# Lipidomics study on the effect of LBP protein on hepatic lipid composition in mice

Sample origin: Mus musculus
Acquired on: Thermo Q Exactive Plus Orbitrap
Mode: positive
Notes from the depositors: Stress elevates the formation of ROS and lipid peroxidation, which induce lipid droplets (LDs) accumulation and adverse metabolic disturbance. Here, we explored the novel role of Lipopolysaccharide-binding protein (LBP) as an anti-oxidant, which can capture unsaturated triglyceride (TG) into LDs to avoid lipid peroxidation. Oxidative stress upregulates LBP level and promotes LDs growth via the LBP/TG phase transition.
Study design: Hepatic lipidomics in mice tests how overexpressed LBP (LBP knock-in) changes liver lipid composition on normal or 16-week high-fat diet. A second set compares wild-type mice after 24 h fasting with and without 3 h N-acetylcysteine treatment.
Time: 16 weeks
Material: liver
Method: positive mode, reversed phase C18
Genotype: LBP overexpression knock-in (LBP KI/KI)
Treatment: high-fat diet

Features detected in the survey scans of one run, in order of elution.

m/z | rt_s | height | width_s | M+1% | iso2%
926.5207 | 573 | 4.6e5 | 8 | 80 | -
904.5377 | 573 | 4.4e5 | 7 | 71 | -
201.6391 | 573 | 4.0e5 | 7 | - | -
936.5295 | 573 | 3.5e5 | 6 | - | -
526.4335 | 573 | 2.5e5 | 40 | - | -
261.2224 | 573 | 2.3e5 | 39 | - | -
890.5396 | 573 | 2.3e5 | 10 | - | -
815.5569 | 573 | 2.3e5 | 10 | - | -
201.8956 | 573 | 2.2e5 | 5 | - | -
482.4074 | 573 | 2.0e5 | 45 | - | -
613.5624 | 573 | 1.7e5 | 33 | - | -
281.2122 | 573 | 1.5e5 | 47 | - | -
239.1651 | 573 | 1.4e5 | 19 | - | -
388.2559 | 573 | 1.4e5 | 23 | - | -
267.2329 | 573 | 1.3e5 | 48 | - | -
233.1910 | 573 | 1.3e5 | 31 | - | -
373.2964 | 573 | 1.3e5 | 21 | - | -
362.2915 | 573 | 1.3e5 | 44 | - | -
236.1686 | 573 | 1.2e5 | 22 | - | -
415.2132 | 573 | 1.2e5 | 18 | - | -
766.5782 | 574 | 2.2e6 | 6 | 53 | -
902.8199 | 574 | 1.9e6 | 6 | 58 | -
900.8040 | 574 | 1.1e6 | 7 | 73 | -
850.7871 | 574 | 9.9e5 | 7 | 54 | -
848.7733 | 574 | 9.8e5 | 8 | 72 | -
872.7734 | 574 | 9.3e5 | 6 | 67 | -
301.5445 | 574 | 8.1e5 | 7 | - | -
868.5414 | 574 | 6.8e5 | 7 | 58 | -
942.5448 | 574 | 4.6e5 | 8 | 79 | -
842.6413 | 574 | 4.2e5 | 8 | - | -
924.8034 | 574 | 3.4e5 | 10 | - | -
866.5296 | 574 | 3.3e5 | 7 | - | -
201.6450 | 574 | 3.3e5 | 5 | - | -
930.8491 | 574 | 2.9e5 | 12 | 41 | -
201.8903 | 574 | 2.6e5 | 7 | - | -
829.5593 | 574 | 2.3e5 | 19 | - | -
824.7732 | 574 | 2.1e5 | 10 | - | -
314.2697 | 574 | 2.0e5 | 48 | - | -
223.1339 | 574 | 2.0e5 | 8 | - | -
929.8390 | 574 | 1.9e5 | 13 | - | -
278.2206 | 574 | 1.9e5 | 48 | - | -
225.2222 | 574 | 1.8e5 | 20 | - | -
460.3651 | 574 | 1.8e5 | 22 | - | -
328.3223 | 574 | 1.7e5 | 17 | - | -
280.2646 | 574 | 1.7e5 | 29 | - | -
634.5432 | 574 | 1.6e5 | 16 | - | -
331.0032 | 574 | 1.5e5 | 15 | - | -
390.3231 | 574 | 1.5e5 | 48 | - | -
239.2015 | 574 | 1.4e5 | 43 | - | -
759.2259 | 574 | 1.4e5 | 48 | - | -
503.4153 | 574 | 1.4e5 | 21 | - | -
270.2155 | 574 | 1.4e5 | 43 | - | -
905.7609 | 574 | 1.3e5 | 30 | - | -
738.5079 | 575 | 1.7e6 | 7 | 46 | -
856.5863 | 575 | 5.6e5 | 17 | - | -
760.4903 | 575 | 5.2e5 | 4 | - | -
309.2071 | 575 | 2.9e5 | 52 | - | -
820.0777 | 575 | 2.7e5 | 10 | - | -
606.5125 | 575 | 1.3e5 | 21 | - | -
315.2542 | 575 | 1.2e5 | 43 | - | -
879.7446 | 577 | 4.4e5 | 22 | - | -
792.5542 | 577 | 4.2e5 | 11 | 61 | -
641.5540 | 577 | 2.4e5 | 4 | - | -
213.1130 | 577 | 1.5e5 | 49 | - | -
818.5703 | 578 | 1.6e6 | 7 | 53 | -
778.5418 | 578 | 7.1e5 | 7 | 64 | -
881.7598 | 578 | 5.4e5 | 30 | 56 | -
900.5738 | 578 | 4.9e5 | 7 | 70 | -
202.6475 | 578 | 3.1e5 | 11 | - | -
886.5577 | 578 | 1.5e5 | 7 | - | -
853.7294 | 578 | 1.3e5 | 28 | - | -
894.5562 | 578 | 1.1e5 | 5 | - | -
258.0988 | 578 | 8.6e4 | 16 | - | -
848.5599 | 580 | 6.2e5 | 8 | 50 | 26
897.7336 | 580 | 2.1e5 | 46 | 42 | -
869.6548 | 580 | 1.9e5 | 5 | - | -
895.7184 | 580 | 1.5e5 | 28 | 48 | -
854.6421 | 580 | 1.4e5 | 5 | - | -
327.2179 | 580 | 9.8e4 | 32 | - | -
257.1393 | 580 | 8.9e4 | 15 | - | -
325.2023 | 580 | 8.1e4 | 12 | - | -
764.5241 | 581 | 2.4e6 | 8 | 44 | -
786.5067 | 581 | 7.0e5 | 8 | 47 | -
774.5472 | 581 | 6.0e5 | 7 | 52 | -
1428.8637 | 581 | 5.6e5 | 7 | 92 | 41
822.6043 | 581 | 5.2e5 | 7 | 54 | -
1450.8438 | 581 | 4.8e5 | 7 | 72 | 35
838.5626 | 581 | 4.5e5 | 10 | 59 | -
1445.8900 | 581 | 2.1e5 | 5 | - | -
747.9092 | 581 | 2.0e5 | 7 | 77 | -
854.4924 | 581 | 1.9e5 | 7 | - | -
610.5439 | 581 | 1.6e5 | 32 | - | -
601.5226 | 581 | 1.3e5 | 5 | - | -
662.5748 | 581 | 8.8e4 | 14 | - | -
350.2556 | 581 | 8.3e4 | 10 | - | -
782.6459 | 581 | 7.8e4 | 11 | - | -
540.5378 | 581 | 7.4e4 | 11 | - | -
814.5631 | 582 | 9.1e5 | 10 | 50 | -
480.5525 | 582 | 5.9e5 | 7 | 31 | -
635.4683 | 582 | 3.3e5 | 7 | - | -
630.5133 | 582 | 2.3e5 | 6 | - | -
651.4423 | 582 | 1.1e5 | 6 | - | -
860.5450 | 582 | 1.1e5 | 11 | - | -
540.4497 | 582 | 8.6e4 | 15 | - | -
556.4447 | 582 | 7.8e4 | 11 | - | -
394.3546 | 582 | 7.6e4 | 12 | - | -
711.4995 | 584 | 5.4e5 | 6 | 53 | -
706.5445 | 584 | 3.3e5 | 6 | 46 | -
727.4741 | 584 | 2.3e5 | 6 | - | -
546.4887 | 584 | 2.2e5 | 7 | - | -
611.4681 | 584 | 1.6e5 | 17 | 45 | -
524.5064 | 584 | 1.5e5 | 6 | - | -
855.7437 | 584 | 1.3e5 | 26 | - | -
858.5280 | 584 | 1.0e5 | 10 | 65 | -
356.9109 | 585 | 9.4e4 | 12 | - | -
424.8987 | 585 | 7.3e4 | 10 | - | -
790.5762 | 587 | 3.2e5 | 7 | 45 | -
226.9526 | 587 | 2.8e5 | 15 | - | -
750.5467 | 587 | 2.0e5 | 5 | - | -
301.1419 | 587 | 1.2e5 | 12 | - | -
441.2997 | 587 | 1.1e5 | 29 | - | -
380.2154 | 587 | 8.3e4 | 11 | - | -
288.9231 | 588 | 4.4e5 | 16 | - | -
880.7485 | 588 | 2.0e5 | 28 | - | -
413.2680 | 588 | 1.9e5 | 45 | - | -
220.9356 | 588 | 1.9e5 | 30 | - | -
304.8957 | 588 | 1.8e5 | 16 | - | -
742.5784 | 588 | 1.3e5 | 5 | - | -
350.8941 | 588 | 7.3e4 | 7 | - | -
637.4841 | 589 | 4.6e5 | 7 | - | -
788.5230 | 591 | 1.3e6 | 8 | 48 | -
932.6267 | 591 | 7.2e5 | 6 | 50 | 24
655.5698 | 591 | 4.0e5 | 6 | - | -
810.5097 | 591 | 3.7e5 | 7 | 45 | -
816.5936 | 591 | 3.4e5 | 7 | 61 | -
915.5999 | 591 | 1.7e5 | 6 | - | -
341.2337 | 591 | 8.8e4 | 28 | - | -
874.7893 | 592 | 2.3e6 | 6 | 65 | -
902.8204 | 592 | 1.2e6 | 6 | 68 | -
794.5696 | 592 | 1.0e6 | 7 | 45 | -
848.7741 | 592 | 7.8e5 | 6 | 53 | -
872.7731 | 592 | 7.6e5 | 7 | 56 | -
850.7877 | 592 | 7.5e5 | 8 | 49 | -
900.8036 | 592 | 7.0e5 | 6 | 61 | -
898.7889 | 592 | 3.6e5 | 7 | - | -
852.8036 | 592 | 3.3e5 | 7 | - | -
933.5470 | 592 | 2.7e5 | 7 | - | -
846.7577 | 592 | 2.4e5 | 7 | - | -
900.5722 | 592 | 2.2e5 | 11 | - | -
924.8038 | 592 | 2.0e5 | 13 | - | -
906.8457 | 592 | 1.9e5 | 10 | - | -
820.6255 | 592 | 1.5e5 | 8 | - | -
284.2959 | 592 | 1.1e5 | 30 | - | -
504.3919 | 592 | 1.1e5 | 14 | - | -
241.1809 | 592 | 9.2e4 | 18 | - | -
857.0878 | 593 | 2.3e6 | 7 | 19 | -
906.6101 | 593 | 2.3e6 | 6 | 52 | 16
832.5872 | 593 | 1.9e6 | 7 | 50 | -
629.5537 | 593 | 1.7e6 | 7 | 50 | -
208.8984 | 593 | 1.7e6 | 7 | - | -
208.6541 | 593 | 1.5e6 | 7 | 19 | -
1691.1836 | 593 | 1.2e6 | 6 | - | -
656.5282 | 593 | 1.1e6 | 7 | 42 | -
1669.2023 | 593 | 1.1e6 | 4 | - | -
661.4836 | 593 | 9.1e5 | 12 | 41 | -
911.5668 | 593 | 9.0e5 | 7 | 55 | -
889.5843 | 593 | 8.9e5 | 6 | 77 | 35
918.5575 | 593 | 8.4e5 | 7 | 40 | -
208.9048 | 593 | 8.0e5 | 7 | - | -
893.6540 | 593 | 7.2e5 | 6 | 55 | -
878.6412 | 593 | 7.1e5 | 6 | 63 | -
436.7793 | 593 | 6.8e5 | 7 | 49 | -
992.5601 | 593 | 5.5e5 | 7 | 91 | -
780.6381 | 593 | 4.9e5 | 49 | - | -
914.5428 | 593 | 4.8e5 | 10 | 59 | 54
954.5526 | 593 | 4.2e5 | 7 | 80 | -
214.1432 | 593 | 4.0e5 | 7 | - | -
892.6563 | 593 | 3.5e5 | 6 | - | -
853.5774 | 593 | 2.8e5 | 6 | - | -
831.5786 | 593 | 2.7e5 | 7 | 79 | -
848.5568 | 593 | 2.6e5 | 7 | - | -
1002.5207 | 593 | 2.6e5 | 7 | 76 | -
677.4578 | 593 | 2.6e5 | 11 | 54 | -
214.3941 | 593 | 2.2e5 | 6 | - | -
684.5597 | 593 | 2.2e5 | 8 | - | -
518.4076 | 593 | 2.1e5 | 49 | - | -
237.2223 | 593 | 2.0e5 | 48 | - | -
227.2016 | 593 | 1.9e5 | 11 | - | -
202.6480 | 593 | 1.8e5 | 7 | - | -
215.1288 | 593 | 1.7e5 | 48 | - | -
228.1060 | 593 | 1.5e5 | 49 | - | -
307.1914 | 593 | 1.2e5 | 44 | - | -
281.1759 | 593 | 1.2e5 | 29 | - | -
249.2224 | 593 | 1.2e5 | 30 | - | -
424.3651 | 593 | 1.1e5 | 30 | - | -
239.1290 | 593 | 1.1e5 | 19 | - | -
274.1659 | 593 | 1.1e5 | 18 | - | -
754.6227 | 593 | 1.1e5 | 25 | - | -
325.2387 | 593 | 1.0e5 | 29 | - | -
575.5049 | 593 | 8.7e4 | 14 | - | -
502.3765 | 593 | 8.7e4 | 22 | - | -
397.2966 | 593 | 7.6e4 | 26 | - | -
941.5639 | 595 | 5.4e5 | 7 | - | -
934.5301 | 595 | 4.6e5 | 6 | 59 | -
976.5379 | 595 | 4.5e5 | 8 | 62 | -
986.5440 | 595 | 3.8e5 | 7 | 48 | -
882.5997 | 595 | 3.3e5 | 7 | 81 | -
887.5685 | 595 | 3.2e5 | 7 | - | -
229.1444 | 595 | 3.2e5 | 61 | - | -
822.5455 | 595 | 2.3e5 | 8 | - | -
253.2536 | 595 | 2.2e5 | 18 | - | -
283.2642 | 595 | 1.5e5 | 49 | - | -
1060.5476 | 595 | 1.5e5 | 7 | - | -
225.1860 | 595 | 1.5e5 | 12 | - | -
1006.4816 | 595 | 1.4e5 | 8 | - | -
760.2232 | 595 | 1.3e5 | 23 | - | -
328.2488 | 595 | 1.3e5 | 30 | - | -
327.2906 | 595 | 1.3e5 | 18 | - | -
228.2332 | 595 | 1.2e5 | 19 | - | -
570.4604 | 595 | 1.2e5 | 30 | - | -
344.2291 | 595 | 1.1e5 | 29 | - | -
267.1601 | 595 | 1.0e5 | 30 | - | -
399.3271 | 595 | 1.0e5 | 24 | - | -
298.2753 | 595 | 9.7e4 | 30 | - | -
219.2117 | 595 | 9.6e4 | 29 | - | -
792.5564 | 596 | 1.1e6 | 7 | 49 | -
798.6038 | 596 | 1.0e6 | 11 | 51 | -
820.5853 | 596 | 2.5e5 | 7 | - | -
301.5496 | 596 | 2.0e5 | 6 | - | -
291.1965 | 596 | 1.9e5 | 49 | - | -
288.2545 | 596 | 1.3e5 | 32 | - | -
330.3014 | 596 | 1.2e5 | 26 | - | -
211.1338 | 596 | 1.2e5 | 30 | - | -
253.1809 | 596 | 1.0e5 | 32 | - | -
512.4184 | 596 | 1.0e5 | 30 | - | -
263.1652 | 596 | 1.0e5 | 25 | - | -
251.2380 | 596 | 9.8e4 | 30 | - | -
237.1496 | 596 | 9.4e4 | 17 | - | -
269.1759 | 596 | 8.4e4 | 28 | - | -
746.5134 | 598 | 1.2e6 | 7 | 51 | -
637.4833 | 598 | 6.5e5 | 7 | 39 | -
632.5287 | 598 | 4.8e5 | 7 | - | -
768.4969 | 598 | 4.2e5 | 6 | - | -
357.3014 | 598 | 1.6e5 | 11 | - | -
768.5573 | 599 | 2.1e6 | 8 | 49 | -
754.5421 | 599 | 1.6e6 | 7 | 51 | -
790.5391 | 599 | 5.7e5 | 7 | - | -
744.5935 | 599 | 5.2e5 | 8 | 46 | -
776.5243 | 599 | 3.7e5 | 6 | - | -
522.5996 | 599 | 1.4e5 | 7 | - | -
905.7609 | 599 | 1.0e5 | 8 | - | -
687.4998 | 600 | 1.8e6 | 7 | 50 | 13
682.5446 | 600 | 1.3e6 | 8 | 48 | 14
750.5467 | 600 | 1.2e6 | 10 | 54 | 13
703.4741 | 600 | 7.3e5 | 7 | 44 | -
710.5775 | 600 | 2.5e5 | 7 | - | -
337.2750 | 600 | 1.2e5 | 30 | - | -
794.5121 | 600 | 1.2e5 | 7 | - | -
877.7316 | 600 | 1.1e5 | 6 | - | -
295.9579 | 600 | 9.4e4 | 26 | - | -
232.1172 | 600 | 8.2e4 | 8 | - | -
210.1347 | 600 | 7.3e4 | 8 | - | -
468.3921 | 600 | 7.3e4 | 7 | - | -
840.5791 | 602 | 7.3e5 | 10 | 51 | 13
770.6098 | 602 | 3.0e5 | 7 | - | -
788.5890 | 602 | 2.8e5 | 6 | - | -
301.1420 | 602 | 1.2e5 | 10 | - | -
356.9107 | 602 | 1.1e5 | 10 | - | -
998.2942 | 603 | 5.5e5 | 6 | 98 | 97
862.5615 | 603 | 2.1e5 | 7 | - | -
638.5764 | 603 | 1.0e5 | 6 | - | -
257.1394 | 603 | 9.4e4 | 8 | - | -
853.8091 | 603 | 8.8e4 | 6 | - | -
516.4283 | 603 | 8.2e4 | 8 | - | -
424.8986 | 603 | 7.7e4 | 8 | - | -
824.5431 | 605 | 1.7e6 | 7 | 49 | -
772.5286 | 605 | 1.2e6 | 8 | 47 | 17
757.0573 | 605 | 4.4e5 | 6 | - | -
892.5297 | 605 | 3.4e5 | 6 | 55 | -
818.5270 | 605 | 2.7e5 | 6 | - | -
854.5229 | 605 | 2.6e5 | 6 | - | -
876.5065 | 605 | 2.5e5 | 6 | - | -
814.5156 | 605 | 2.3e5 | 6 | 52 | -
611.4683 | 605 | 2.0e5 | 10 | 52 | -
792.6266 | 605 | 1.6e5 | 6 | - | -
778.6099 | 605 | 1.3e5 | 6 | - | -
776.5626 | 605 | 1.1e5 | 6 | - | -
497.4591 | 605 | 8.7e4 | 10 | - | -
540.4496 | 605 | 7.7e4 | 10 | - | -
764.5768 | 606 | 3.5e5 | 10 | 71 | -
605.5540 | 606 | 3.2e5 | 7 | - | -
708.5147 | 606 | 2.7e5 | 8 | - | -
793.6243 | 606 | 2.5e5 | 6 | - | -
887.5657 | 606 | 2.4e5 | 6 | - | -
685.4405 | 606 | 2.1e5 | 7 | - | -
606.5136 | 606 | 2.1e5 | 8 | - | -
753.5919 | 607 | 1.6e6 | 5 | 53 | -
770.0642 | 607 | 4.5e5 | 5 | 92 | -
840.5289 | 609 | 8.0e5 | 4 | - | -
902.5208 | 609 | 6.9e5 | 5 | - | -
819.6376 | 609 | 6.5e5 | 5 | - | -
820.5867 | 609 | 4.9e5 | 5 | - | -
637.4839 | 609 | 2.8e5 | 5 | - | -
836.5473 | 609 | 1.3e5 | 10 | - | -
779.5608 | 610 | 1.0e6 | 5 | 60 | -
880.5384 | 610 | 9.2e5 | 5 | - | -
844.5420 | 610 | 9.1e5 | 7 | - | -
813.5518 | 610 | 6.4e5 | 7 | 98 | -
860.5133 | 610 | 6.4e5 | 7 | 61 | -
919.5565 | 610 | 5.6e5 | 5 | - | -
632.5284 | 610 | 5.6e5 | 13 | 48 | -
912.5303 | 610 | 5.1e5 | 13 | - | -
205.0867 | 610 | 4.1e5 | 7 | - | -
587.4736 | 610 | 2.5e5 | 9 | - | -
311.2591 | 610 | 2.2e5 | 53 | - | -
804.6266 | 611 | 8.5e5 | 8 | - | -
805.5683 | 611 | 5.5e5 | 4 | - | -
932.6227 | 611 | 4.1e5 | 8 | - | -
1552.1357 | 613 | 2.4e6 | 5 | 94 | -
807.5779 | 613 | 1.9e6 | 9 | 110 | -
1212.8790 | 613 | 1.7e6 | 5 | 79 | -
796.5861 | 613 | 1.6e6 | 6 | 124 | -
301.5456 | 614 | 2.2e6 | 6 | - | -
768.5564 | 614 | 1.2e6 | 6 | - | -
854.6415 | 614 | 1.1e6 | 6 | 43 | -
355.2854 | 614 | 6.5e5 | 19 | - | -
864.0718 | 614 | 6.0e5 | 5 | - | -
838.5647 | 614 | 5.0e5 | 10 | - | -
313.2386 | 614 | 3.7e5 | 244 | - | -
1596.1991 | 615 | 1.5e6 | 6 | 96 | -
818.5720 | 615 | 1.1e6 | 5 | - | -
424.7789 | 616 | 9.7e5 | 6 | 67 | -
1619.1816 | 616 | 7.9e5 | 5 | - | -
894.5552 | 616 | 7.3e5 | 8 | - | -
820.5844 | 618 | 1.1e6 | 5 | 77 | -
858.6011 | 618 | 1.0e6 | 6 | - | -
790.5629 | 618 | 7.9e5 | 7 | - | -
869.6544 | 618 | 3.6e5 | 4 | - | -
876.8041 | 620 | 2.3e6 | 5 | 59 | -
587.4686 | 620 | 1.7e6 | 7 | 42 | -
582.5118 | 620 | 1.2e6 | 7 | 38 | -
903.8231 | 620 | 5.0e5 | 4 | - | -
900.8043 | 620 | 4.2e5 | 4 | - | -
849.7767 | 620 | 3.2e5 | 4 | - | -
882.7638 | 620 | 3.1e5 | 5 | - | -
520.5113 | 622 | 1.8e6 | 7 | 35 | -
679.4733 | 622 | 8.5e5 | 5 | - | -
288.9230 | 622 | 4.5e5 | 7 | - | -
365.1068 | 622 | 1.5e5 | 5 | - | -
577.5215 | 622 | 1.1e5 | 5 | - | -
658.5439 | 623 | 2.4e6 | 8 | 47 | -
412.7790 | 624 | 4.3e5 | 9 | 76 | -
844.6575 | 624 | 3.8e5 | 12 | - | -
830.6420 | 626 | 1.2e6 | 8 | 42 | -
821.0886 | 626 | 6.9e5 | 7 | 80 | -
843.0867 | 626 | 5.9e5 | 6 | 62 | -
928.5368 | 626 | 5.6e5 | 9 | - | -
253.2174 | 626 | 4.0e5 | 354 | - | -
954.5172 | 626 | 3.9e5 | 9 | - | -
1618.1765 | 626 | 3.9e5 | 6 | - | -
280.2364 | 626 | 2.8e5 | 201 | - | -
314.2696 | 626 | 2.6e5 | 34 | - | -
796.0778 | 626 | 2.6e5 | 10 | - | -
842.5827 | 626 | 2.3e5 | 6 | - | -
291.1966 | 626 | 2.2e5 | 101 | - | -
309.2436 | 626 | 2.0e5 | 19 | - | -
258.0986 | 626 | 1.6e5 | 19 | - | -
870.5556 | 627 | 1.1e6 | 8 | 54 | -
805.5786 | 627 | 1.1e6 | 6 | 86 | -
736.5465 | 627 | 1.0e6 | 8 | 52 | 24
848.0579 | 627 | 8.2e5 | 5 | - | -
906.5549 | 627 | 7.9e5 | 8 | 87 | -
1240.3527 | 627 | 7.6e5 | 5 | 128 | -
839.5730 | 627 | 7.4e5 | 6 | 117 | -
845.6539 | 627 | 7.4e5 | 8 | 64 | -
202.1431 | 627 | 7.2e5 | 8 | - | -
873.5651 | 627 | 5.1e5 | 8 | 77 | -
723.5140 | 627 | 5.0e5 | 6 | - | -
202.1491 | 627 | 5.0e5 | 6 | - | -
1472.0373 | 627 | 4.8e5 | 5 | - | -
1235.8743 | 627 | 4.8e5 | 5 | - | -
847.5565 | 627 | 4.5e5 | 6 | - | -
202.3942 | 627 | 3.9e5 | 8 | - | -
1214.3877 | 627 | 3.6e5 | 6 | - | -
309.2072 | 627 | 3.4e5 | 134 | - | -
202.3993 | 627 | 3.0e5 | 6 | - | -
296.2314 | 627 | 3.0e5 | 119 | - | -
882.0517 | 627 | 3.0e5 | 6 | - | -
995.5220 | 627 | 2.9e5 | 8 | - | -
1006.5350 | 627 | 2.4e5 | 9 | - | -
257.1757 | 627 | 1.9e5 | 31 | - | -
848.6195 | 628 | 1.5e6 | 5 | 41 | -
707.4940 | 628 | 9.1e5 | 9 | - | -
301.5422 | 628 | 8.4e5 | 5 | - | -
944.5629 | 628 | 7.5e5 | 9 | 68 | -
866.5442 | 628 | 7.5e5 | 8 | 58 | 64
748.5886 | 628 | 6.3e5 | 6 | - | -
886.5311 | 628 | 6.3e5 | 8 | 82 | -
893.5639 | 628 | 5.0e5 | 10 | - | -
327.0793 | 628 | 4.7e5 | 8 | - | -
